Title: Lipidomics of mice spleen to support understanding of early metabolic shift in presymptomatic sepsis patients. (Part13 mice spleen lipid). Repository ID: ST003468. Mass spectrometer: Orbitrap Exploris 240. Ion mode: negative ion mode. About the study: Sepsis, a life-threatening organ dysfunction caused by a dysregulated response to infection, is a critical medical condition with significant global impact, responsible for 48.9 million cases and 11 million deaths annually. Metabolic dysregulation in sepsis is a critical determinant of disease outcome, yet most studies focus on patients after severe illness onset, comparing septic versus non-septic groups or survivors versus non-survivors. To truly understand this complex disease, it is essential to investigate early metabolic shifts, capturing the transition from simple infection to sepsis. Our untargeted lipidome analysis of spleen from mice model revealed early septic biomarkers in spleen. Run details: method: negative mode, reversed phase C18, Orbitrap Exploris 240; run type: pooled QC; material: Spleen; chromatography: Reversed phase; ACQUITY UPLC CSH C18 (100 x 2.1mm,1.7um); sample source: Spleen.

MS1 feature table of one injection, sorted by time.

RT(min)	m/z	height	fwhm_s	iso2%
8.74	960.052	3.4e5	9	37
8.74	1016.037	3.1e5	9	-
8.74	1144.136	2.9e5	9	107
8.75	947.181	1.5e6	12	73
8.75	833.189	1.1e6	12	64
8.75	1007.146	7.4e5	18	77
8.75	970.081	5.3e5	9	-
8.75	1018.037	4.0e5	10	-
8.75	852.063	3.5e5	14	99
8.75	898.185	3.1e5	12	35
8.76	897.188	3.4e5	12	-
8.77	869.165	9.1e5	11	93
8.79	879.194	6.5e5	12	70
8.79	896.189	4.5e5	11	-
8.81	815.177	3.1e5	11	-
8.83	892.176	4.1e5	15	-
8.83	816.576	3.3e5	10	-
8.84	891.176	3.7e5	15	-
8.84	766.537	3.5e5	10	-
8.85	778.560	5.2e5	10	-
8.85	221.842	4.1e5	44	-
8.86	219.845	6.1e5	43	-
8.87	764.523	6.4e5	13	-
8.87	913.581	5.8e5	9	18
8.87	906.584	4.6e5	11	15
8.90	740.523	6.3e5	11	13
8.90	207.837	3.5e5	43	-
8.91	1256.998	2.9e5	9	-
8.92	774.544	5.0e5	9	-
8.92	1249.102	4.6e5	11	43
8.92	1267.028	4.2e5	11	-
8.94	929.132	6.6e5	8	108
8.94	1257.997	4.7e5	9	70
8.94	1199.120	3.9e5	10	-
8.95	1268.026	6.2e5	9	59
8.95	967.177	3.5e5	14	87
8.95	992.073	3.2e5	8	68
8.95	205.840	3.2e5	41	-
8.95	1255.998	2.8e5	9	-
8.95	798.544	2.8e5	8	-
